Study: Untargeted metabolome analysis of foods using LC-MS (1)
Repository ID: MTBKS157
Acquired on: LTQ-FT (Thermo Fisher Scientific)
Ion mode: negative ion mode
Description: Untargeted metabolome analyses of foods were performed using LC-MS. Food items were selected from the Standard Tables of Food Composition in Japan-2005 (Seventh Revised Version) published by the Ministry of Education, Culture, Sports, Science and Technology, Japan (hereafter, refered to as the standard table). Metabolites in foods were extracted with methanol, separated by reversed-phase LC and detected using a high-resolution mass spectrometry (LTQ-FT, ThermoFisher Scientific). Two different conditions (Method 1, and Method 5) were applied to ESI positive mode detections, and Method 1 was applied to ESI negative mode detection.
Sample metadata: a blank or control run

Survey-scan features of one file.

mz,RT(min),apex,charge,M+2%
502.207,80.11,7.0e2,-,-
252.075,80.11,6.1e2,-,-
552.426,80.17,1.2e3,-,-
439.219,80.17,9.6e2,-,-
1104.828,80.17,8.7e2,-,-
1109.771,80.17,5.3e2,-,-
789.173,80.22,1.4e3,-,-
424.944,80.22,1.0e3,-,-
920.697,80.22,9.0e2,-,-
285.029,80.22,5.5e2,-,-
552.419,80.27,1.3e3,-,-
394.591,80.27,1.0e3,-,-
460.352,80.27,7.4e2,-,-
394.583,80.27,6.1e2,-,-
331.249,80.33,8.7e2,-,-
343.231,80.33,8.4e2,-,-
353.215,80.38,1.9e3,-,-
312.172,80.38,5.5e2,-,-
552.452,80.44,1.1e3,-,-
690.572,80.44,9.2e2,-,-
297.244,80.44,7.0e2,-,-
424.964,80.44,6.7e2,-,-
241.181,80.44,5.8e2,-,-
1104.854,80.49,7.8e2,-,-
450.790,80.49,5.4e2,-,-
552.430,80.54,1.7e3,-,-
394.596,80.54,1.1e3,-,-
243.196,80.54,6.4e2,-,-
789.181,80.60,1.9e3,-,-
1381.030,80.60,1.3e3,-,-
424.949,80.60,1.3e3,-,-
460.360,80.60,1.1e3,-,-
1104.835,80.60,1.0e3,-,-
920.713,80.60,8.9e2,-,-
502.211,80.60,8.8e2,-,-
460.369,80.60,7.8e2,-,-
784.448,80.60,6.4e2,-,-
570.199,80.60,6.2e2,-,-
613.821,80.65,1.8e3,-,-
552.441,80.65,1.3e3,-,-
394.603,80.65,9.3e2,-,-
424.958,80.65,9.1e2,-,-
299.223,80.65,8.2e2,-,-
502.222,80.65,7.2e2,-,-
241.181,80.71,5.5e2,-,-
424.944,80.76,6.2e2,-,-
407.266,80.82,1.6e3,-,-
371.226,80.93,1.5e3,-,-
502.187,80.98,6.2e2,-,-
339.200,81.10,1.7e3,-,-
422.266,81.10,6.4e2,-,-
613.793,81.21,2.0e3,-,-
789.156,81.21,1.5e3,-,-
552.416,81.21,1.2e3,-,-
424.936,81.21,9.7e2,-,-
358.250,81.21,8.9e2,-,-
460.349,81.21,7.9e2,-,-
789.143,81.26,1.3e3,-,-
552.406,81.26,1.2e3,-,-
1380.980,81.26,1.1e3,-,-
424.930,81.26,1.0e3,-,-
394.580,81.26,9.8e2,-,-
1104.796,81.26,8.4e2,-,-
460.341,81.26,8.3e2,-,-
502.194,81.26,7.3e2,-,-
613.781,81.32,2.0e3,-,-
690.508,81.32,1.9e3,-,-
297.244,81.32,8.1e2,-,-
354.219,81.32,6.0e2,-,-
241.181,81.32,5.2e2,-,-
358.250,81.37,1.0e3,-,-
229.181,81.37,9.0e2,-,-
315.254,81.37,6.3e2,-,-
341.216,81.37,6.2e2,-,-
460.334,81.37,6.2e2,-,-
411.234,81.43,6.2e2,-,-
252.075,81.43,5.8e2,-,-
461.234,81.43,5.5e2,-,-
424.943,81.48,1.1e3,-,-
243.197,81.48,7.0e2,-,-
303.218,81.48,6.7e2,-,-
613.802,81.54,1.9e3,-,-
789.169,81.54,1.5e3,-,-
552.422,81.54,1.4e3,-,-
335.205,81.54,5.5e2,-,-
424.948,81.59,7.8e2,-,-
394.575,81.76,1.0e3,-,-
358.250,81.76,7.6e2,-,-
613.774,81.81,1.8e3,-,-
394.568,81.81,7.3e2,-,-
460.327,81.81,5.7e2,-,-
690.535,81.87,1.5e3,-,-
1381.026,81.87,8.8e2,-,-
613.763,81.92,1.8e3,-,-
690.481,81.92,1.8e3,-,-
424.922,81.92,9.9e2,-,-
552.388,81.92,9.3e2,-,-
690.465,81.92,7.9e2,-,-
688.949,81.92,7.5e2,-,-
424.911,81.92,6.8e2,-,-
